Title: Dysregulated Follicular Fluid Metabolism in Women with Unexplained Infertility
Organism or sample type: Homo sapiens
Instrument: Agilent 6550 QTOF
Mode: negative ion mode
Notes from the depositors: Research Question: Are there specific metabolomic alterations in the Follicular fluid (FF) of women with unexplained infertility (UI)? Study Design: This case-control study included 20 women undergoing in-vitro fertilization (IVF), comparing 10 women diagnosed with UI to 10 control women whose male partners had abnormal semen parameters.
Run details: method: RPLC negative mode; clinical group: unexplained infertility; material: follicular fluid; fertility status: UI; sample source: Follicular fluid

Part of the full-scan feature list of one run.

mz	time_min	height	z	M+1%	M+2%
339.164	4.92	6.3e2	-	-	-
456.994	4.92	6.2e2	-	-	-
184.998	4.92	3.7e2	-	-	-
116.925	4.93	4.5e3	-	-	-
378.987	4.93	8.1e2	-	-	-
609.175	4.93	7.4e2	-	-	-
256.764	4.93	6.4e2	-	-	-
438.996	4.93	6.0e2	-	-	-
210.944	4.93	5.3e2	-	-	-
130.922	4.93	4.8e2	-	-	-
178.828	4.93	4.8e2	-	-	-
126.999	4.93	4.2e2	-	-	-
324.982	4.95	1.4e3	-	-	-
220.141	4.95	1.0e3	-	-	-
203.830	4.95	6.6e2	-	-	-
478.982	4.95	4.9e2	-	-	-
128.888	4.97	4.6e3	-	-	-
358.988	4.97	1.2e3	-	-	-
403.144	4.97	1.1e3	-	-	-
344.989	4.97	9.6e2	-	-	-
221.113	4.97	8.2e2	-	-	-
256.998	4.97	7.2e2	-	-	-
191.101	4.97	7.0e2	-	-	-
168.987	4.97	6.7e2	-	-	-
155.905	4.97	5.5e2	-	-	-
278.937	4.97	4.1e2	-	-	-
405.143	4.97	4.0e2	-	-	-
153.864	5.01	4.7e3	-	-	-
256.817	5.01	1.1e3	-	-	-
224.991	5.01	1.0e3	-	-	-
326.981	5.01	1.0e3	-	-	-
370.994	5.01	9.1e2	-	-	-
129.889	5.01	8.7e2	-	-	-
274.990	5.01	8.1e2	-	-	-
453.000	5.01	6.2e2	-	-	-
229.139	5.01	4.5e2	-	-	-
393.155	5.01	4.2e2	-	-	-
330.173	5.01	3.7e2	-	-	-
155.861	5.05	3.3e3	-	-	-
132.864	5.05	1.3e3	-	-	-
260.991	5.05	9.8e2	-	-	-
328.988	5.05	9.5e2	-	-	-
437.000	5.05	9.4e2	-	-	-
246.990	5.05	9.2e2	-	-	-
249.107	5.05	7.5e2	-	-	-
164.980	5.05	7.2e2	-	-	-
149.894	5.05	7.1e2	-	-	-
281.057	5.05	5.5e2	-	-	-
104.993	5.05	4.0e2	-	-	-
340.993	5.06	1.1e3	-	-	-
320.993	5.06	9.7e2	-	-	-
152.975	5.06	8.8e2	-	-	-
380.990	5.06	7.8e2	-	-	-
196.997	5.06	6.1e2	-	-	-
169.006	5.06	5.8e2	-	-	-
187.129	5.08	2.1e3	-	-	-
207.098	5.08	8.9e2	-	-	-
398.997	5.08	8.3e2	-	-	-
112.901	5.08	5.3e2	-	-	-
208.930	5.08	4.7e2	-	-	-
245.087	5.08	4.4e2	-	-	-
273.827	5.08	3.9e2	-	-	-
181.893	5.08	3.5e2	-	-	-
248.988	5.10	1.3e3	-	-	-
296.989	5.10	1.1e3	-	-	-
316.978	5.10	1.0e3	-	-	-
198.995	5.10	7.4e2	-	-	-
310.987	5.10	7.2e2	-	-	-
224.843	5.10	6.6e2	-	-	-
470.997	5.10	6.6e2	-	-	-
188.991	5.10	5.8e2	-	-	-
174.995	5.10	5.1e2	-	-	-
266.790	5.10	4.5e2	-	-	-
208.897	5.10	4.0e2	-	-	-
405.186	5.11	1.3e3	-	-	-
230.984	5.11	1.3e3	-	-	-
236.099	5.11	9.6e2	-	-	-
411.037	5.11	4.4e2	-	-	-
260.811	5.11	4.2e2	-	-	-
132.882	5.13	2.2e3	-	-	-
304.981	5.13	1.6e3	-	-	-
278.983	5.13	1.3e3	-	-	-
398.163	5.13	1.2e3	-	-	-
449.001	5.13	8.7e2	-	-	-
194.901	5.13	8.3e2	-	-	-
195.134	5.13	6.9e2	-	-	-
458.986	5.13	6.4e2	-	-	-
266.846	5.13	5.6e2	-	-	-
200.992	5.13	4.7e2	-	-	-
192.925	5.13	3.9e2	-	-	-
114.930	5.13	3.8e2	-	-	-
136.887	5.15	2.2e3	-	-	-
329.167	5.15	1.5e3	-	-	-
306.992	5.15	1.5e3	-	-	-
270.978	5.15	1.1e3	-	-	-
364.995	5.15	1.0e3	-	-	-
360.990	5.15	1.0e3	-	-	-
202.989	5.15	9.0e2	-	-	-
414.989	5.15	8.1e2	-	-	-
214.989	5.15	7.8e2	-	-	-
271.016	5.15	7.4e2	-	-	-
117.925	5.15	7.2e2	-	-	-
515.000	5.15	5.3e2	-	-	-
239.125	5.15	5.2e2	-	-	-
150.978	5.15	4.5e2	-	-	-
461.038	5.15	4.4e2	-	-	-
481.203	5.15	4.0e2	-	-	-
507.242	5.15	3.8e2	-	-	-
130.885	5.16	4.6e3	-	-	-
198.950	5.16	2.0e3	-	-	-
368.990	5.16	9.7e2	-	-	-
327.155	5.16	7.5e2	-	-	-
442.993	5.16	6.4e2	-	-	-
492.994	5.16	5.6e2	-	-	-
211.129	5.16	4.2e2	-	-	-
227.125	5.16	4.0e2	-	-	-
525.000	5.16	3.7e2	-	-	-
300.989	5.22	1.2e3	-	-	-
336.984	5.22	1.1e3	-	-	-
256.979	5.22	1.0e3	-	-	-
178.986	5.22	9.3e2	-	-	-
260.986	5.22	7.3e2	-	-	-
344.156	5.22	7.2e2	-	-	-
132.918	5.22	6.1e2	-	-	-
472.998	5.22	5.9e2	-	-	-
284.038	5.22	5.5e2	-	-	-
253.139	5.26	2.9e3	1	19	-
230.981	5.26	1.5e3	-	-	-
282.976	5.26	1.5e3	-	-	-
433.004	5.26	1.2e3	-	-	-
143.883	5.26	1.2e3	-	-	-
290.982	5.26	9.9e2	-	-	-
261.808	5.26	9.8e2	-	-	-
253.820	5.26	9.2e2	-	-	-
431.003	5.26	8.9e2	-	-	-
380.997	5.26	8.7e2	-	-	-
208.981	5.26	8.3e2	-	-	-
428.994	5.26	8.0e2	-	-	-
402.992	5.26	7.8e2	-	-	-
487.005	5.26	7.2e2	-	-	-
260.781	5.26	7.0e2	-	-	-
497.007	5.26	6.9e2	-	-	-
483.001	5.26	6.6e2	-	-	-
164.984	5.26	6.5e2	-	-	-
300.824	5.26	4.0e2	-	-	-
209.149	5.28	4.5e3	1	25	-
132.866	5.28	1.4e3	-	-	-
168.945	5.28	1.3e3	-	-	-
276.987	5.28	1.1e3	-	-	-
370.988	5.28	1.1e3	-	-	-
186.994	5.28	8.8e2	-	-	-
182.950	5.28	6.0e2	-	-	-
303.817	5.28	4.6e2	-	-	-
158.977	5.28	4.0e2	-	-	-
146.022	5.28	3.3e2	-	-	-
422.999	5.30	1.4e3	-	-	-
274.985	5.30	1.2e3	-	-	-
463.011	5.30	8.2e2	-	-	-
412.987	5.30	8.2e2	-	-	-
474.995	5.30	6.7e2	-	-	-
258.916	5.30	5.8e2	-	-	-
202.825	5.30	4.7e2	-	-	-
527.006	5.30	4.5e2	-	-	-
151.870	5.30	3.7e2	-	-	-
312.990	5.31	1.3e3	-	-	-
240.985	5.31	1.2e3	-	-	-
280.997	5.31	1.1e3	-	-	-
194.078	5.31	9.4e2	-	-	-
475.996	5.31	6.4e2	-	-	-
167.015	5.31	5.5e2	-	-	-
414.207	5.31	5.3e2	-	-	-
489.030	5.31	5.3e2	-	-	-
207.134	5.31	4.1e2	-	-	-
372.997	5.33	1.5e3	-	-	-
396.990	5.33	1.0e3	-	-	-
392.987	5.33	9.3e2	-	-	-
456.991	5.33	8.0e2	-	-	-
159.873	5.33	7.3e2	-	-	-
235.853	5.33	6.4e2	-	-	-
155.907	5.33	5.0e2	-	-	-
289.113	5.33	4.7e2	-	-	-
126.901	5.33	4.2e2	-	-	-
166.830	5.35	2.8e3	-	-	-
432.003	5.35	2.2e3	-	-	-
399.180	5.35	1.3e3	-	-	-
260.989	5.35	1.2e3	-	-	-
435.998	5.35	1.1e3	-	-	-
182.984	5.35	8.8e2	-	-	-
264.777	5.35	8.1e2	-	-	-
185.000	5.35	5.3e2	-	-	-
188.868	5.35	5.2e2	-	-	-
383.146	5.36	5.4e3	-	-	-
242.170	5.36	5.1e3	1	17	-
176.832	5.36	1.3e3	-	-	-
282.040	5.36	9.1e2	-	-	-
441.106	5.36	6.0e2	-	-	-
204.822	5.36	5.1e2	-	-	-
161.872	5.36	4.9e2	-	-	-
173.837	5.36	4.3e2	-	-	-
434.001	5.41	2.3e3	-	-	-
348.992	5.41	1.1e3	-	-	-
135.891	5.41	1.0e3	-	-	-
213.143	5.41	9.7e2	-	-	-
154.924	5.41	8.4e2	-	-	-
435.995	5.41	8.1e2	-	-	-
510.997	5.41	5.5e2	-	-	-
210.837	5.41	4.9e2	-	-	-
497.150	5.41	4.4e2	-	-	-
180.983	5.45	1.5e3	-	-	-
302.984	5.45	1.3e3	-	-	-
342.985	5.45	1.3e3	-	-	-
416.994	5.45	1.1e3	-	-	-
266.844	5.45	4.9e2	-	-	-
380.992	5.47	1.2e3	-	-	-
209.828	5.47	1.1e3	-	-	-
272.988	5.47	1.0e3	-	-	-
159.853	5.47	9.9e2	-	-	-
450.995	5.47	9.9e2	-	-	-
256.977	5.47	9.7e2	-	-	-
258.991	5.47	9.2e2	-	-	-
168.867	5.47	7.9e2	-	-	-
242.075	5.47	6.3e2	-	-	-
281.243	5.47	4.4e2	-	-	-
112.902	5.47	4.3e2	-	-	-
184.873	5.48	4.5e3	-	-	-
161.841	5.48	2.0e3	-	-	-
531.284	5.48	1.3e3	-	-	-
409.216	5.48	1.2e3	-	-	-
301.820	5.48	1.2e3	-	-	-
442.997	5.48	9.5e2	-	-	-
174.996	5.48	7.1e2	-	-	-
403.200	5.48	4.6e2	-	-	-
261.852	5.48	3.9e2	-	-	-
252.938	5.48	3.6e2	-	-	-
278.979	5.50	1.4e3	-	-	-
130.989	5.50	1.2e3	-	-	-
125.870	5.50	1.2e3	-	-	-
317.169	5.50	9.0e2	-	-	-
426.993	5.50	8.8e2	-	-	-
154.943	5.50	7.5e2	-	-	-
206.992	5.50	7.5e2	-	-	-
198.997	5.50	7.2e2	-	-	-
387.170	5.50	6.8e2	-	-	-
266.796	5.50	6.5e2	-	-	-
205.834	5.52	2.6e3	-	-	-
350.988	5.52	1.5e3	-	-	-
384.149	5.52	1.3e3	-	-	-
506.233	5.52	1.2e3	-	-	-
366.992	5.52	1.2e3	-	-	-
323.007	5.52	1.2e3	-	-	-
418.996	5.52	1.1e3	-	-	-
288.989	5.52	9.6e2	-	-	-
504.997	5.52	7.9e2	-	-	-
207.001	5.52	7.3e2	-	-	-
188.992	5.52	6.5e2	-	-	-
200.917	5.52	5.7e2	-	-	-
132.987	5.52	5.4e2	-	-	-
249.109	5.52	4.5e2	-	-	-
149.894	5.52	4.5e2	-	-	-
455.199	5.52	3.9e2	-	-	-
207.832	5.53	2.6e3	-	-	-
122.890	5.53	1.6e3	-	-	-
328.989	5.53	1.4e3	-	-	-
232.980	5.53	1.2e3	-	-	-
384.992	5.53	1.1e3	-	-	-
239.063	5.53	9.0e2	-	-	-
460.998	5.53	8.2e2	-	-	-
156.951	5.53	8.1e2	-	-	-
171.015	5.53	5.1e2	-	-	-
455.122	5.53	3.7e2	-	-	-
242.981	5.55	2.0e3	-	-	-
213.145	5.55	1.4e3	-	-	-
294.985	5.55	1.4e3	-	-	-
400.997	5.55	1.3e3	-	-	-
312.987	5.55	1.2e3	-	-	-
140.992	5.55	1.1e3	-	-	-
238.992	5.55	9.4e2	-	-	-
124.887	5.55	7.9e2	-	-	-
196.999	5.55	7.5e2	-	-	-
280.989	5.60	1.8e3	-	-	-
374.989	5.60	1.2e3	-	-	-
272.992	5.60	1.1e3	-	-	-
281.057	5.60	8.6e2	-	-	-
507.236	5.60	8.4e2	-	-	-
270.792	5.60	6.0e2	-	-	-
525.000	5.60	6.0e2	-	-	-
543.204	5.60	5.4e2	-	-	-
330.914	5.60	4.8e2	-	-	-
455.000	5.62	1.7e3	-	-	-
290.985	5.62	1.3e3	-	-	-
268.988	5.62	1.3e3	-	-	-
320.984	5.62	1.2e3	-	-	-
541.206	5.62	1.1e3	-	-	-
468.992	5.62	1.1e3	-	-	-
401.196	5.62	8.4e2	-	-	-
444.992	5.62	8.3e2	-	-	-
448.208	5.62	6.1e2	-	-	-
505.228	5.66	4.2e3	-	-	-
220.846	5.66	2.6e3	-	-	-
283.036	5.66	2.4e3	-	-	-
451.002	5.66	1.0e3	-	-	-
563.187	5.66	9.5e2	1	45	51
472.211	5.66	6.0e2	-	-	-
177.028	5.66	5.8e2	-	-	-
137.019	5.66	5.3e2	-	-	-
322.989	5.70	1.5e3	-	-	-
378.993	5.70	1.5e3	-	-	-
284.991	5.70	1.4e3	-	-	-
437.000	5.70	1.4e3	-	-	-
326.988	5.70	1.4e3	-	-	-
189.865	5.70	1.3e3	-	-	-
299.823	5.70	1.3e3	-	-	-
214.990	5.70	1.3e3	-	-	-
158.889	5.70	1.1e3	-	-	-
459.000	5.70	9.9e2	-	-	-
495.000	5.70	6.2e2	-	-	-
228.849	5.70	6.0e2	-	-	-
165.088	5.70	5.0e2	-	-	-
258.760	5.70	4.9e2	-	-	-
194.901	5.70	4.5e2	-	-	-
432.165	5.70	4.4e2	-	-	-
318.987	5.71	1.7e3	-	-	-
384.243	5.71	1.6e3	-	-	-
308.989	5.71	1.4e3	-	-	-
348.982	5.71	1.2e3	-	-	-
447.001	5.71	1.2e3	-	-	-
213.015	5.71	8.0e2	-	-	-
507.005	5.71	7.8e2	-	-	-
337.232	5.71	7.0e2	-	-	-
436.002	5.71	6.7e2	-	-	-
408.988	5.73	1.9e3	-	-	-
619.326	5.73	1.8e3	1	39	41
141.886	5.73	1.6e3	-	-	-
583.349	5.73	1.6e3	1	41	-
285.121	5.73	1.2e3	-	-	-
310.982	5.73	1.1e3	-	-	-
212.993	5.73	9.7e2	-	-	-
465.160	5.73	7.7e2	-	-	-
194.078	5.73	7.6e2	-	-	-
395.160	5.73	6.5e2	-	-	-
533.138	5.73	5.9e2	-	-	-
260.809	5.73	4.7e2	-	-	-
451.202	5.73	4.5e2	-	-	-
172.836	5.75	2.8e3	-	-	-
238.987	5.75	1.1e3	-	-	-
457.000	5.75	1.1e3	-	-	-
406.994	5.75	1.1e3	-	-	-
159.874	5.75	8.9e2	-	-	-
253.136	5.75	5.3e2	-	-	-
382.990	5.80	1.4e3	-	-	-
244.980	5.80	1.3e3	-	-	-
445.002	5.80	1.2e3	-	-	-
430.998	5.80	1.2e3	-	-	-
183.875	5.80	9.8e2	-	-	-
373.126	5.80	9.0e2	-	-	-
535.002	5.80	5.2e2	-	-	-
462.169	5.82	4.5e3	1	32	-
156.891	5.82	3.9e3	-	-	-
132.881	5.82	1.9e3	-	-	-
320.988	5.82	1.4e3	-	-	-
159.852	5.82	1.1e3	-	-	-
529.006	5.82	8.3e2	-	-	-
502.999	5.82	7.7e2	-	-	-
200.994	5.82	7.6e2	-	-	-
148.947	5.82	7.4e2	-	-	-
576.267	5.82	6.8e2	-	-	-
379.156	5.82	6.4e2	-	-	-
200.959	5.82	5.9e2	-	-	-
487.219	5.82	5.5e2	-	-	-
265.844	5.83	3.5e3	-	-	-
186.870	5.83	2.5e3	-	-	-
345.142	5.83	1.6e3	-	-	-
418.994	5.83	1.5e3	-	-	-
132.878	5.83	1.5e3	-	-	-
509.000	5.83	8.2e2	-	-	-
525.108	5.83	7.6e2	-	-	-
206.983	5.83	7.4e2	-	-	-
634.271	5.83	7.2e2	-	-	-
329.146	5.83	6.2e2	-	-	-
203.836	5.83	5.8e2	-	-	-
520.126	5.83	5.6e2	-	-	-
227.872	5.83	4.7e2	-	-	-
314.984	5.87	1.6e3	-	-	-
221.150	5.87	1.5e3	-	-	-
432.995	5.87	1.5e3	-	-	-
332.982	5.87	1.3e3	-	-	-
140.914	5.87	1.0e3	-	-	-
202.988	5.87	8.8e2	-	-	-
127.866	5.87	8.2e2	-	-	-
393.185	5.87	7.2e2	-	-	-
242.074	5.87	5.7e2	-	-	-
553.011	5.87	4.5e2	-	-	-
262.989	5.89	1.3e3	-	-	-
152.879	5.89	8.3e2	-	-	-
174.919	5.89	8.1e2	-	-	-
405.178	5.89	6.6e2	-	-	-
132.917	5.89	5.8e2	-	-	-
545.005	5.89	5.4e2	-	-	-
222.845	5.90	2.8e3	-	-	-
405.001	5.90	1.8e3	-	-	-
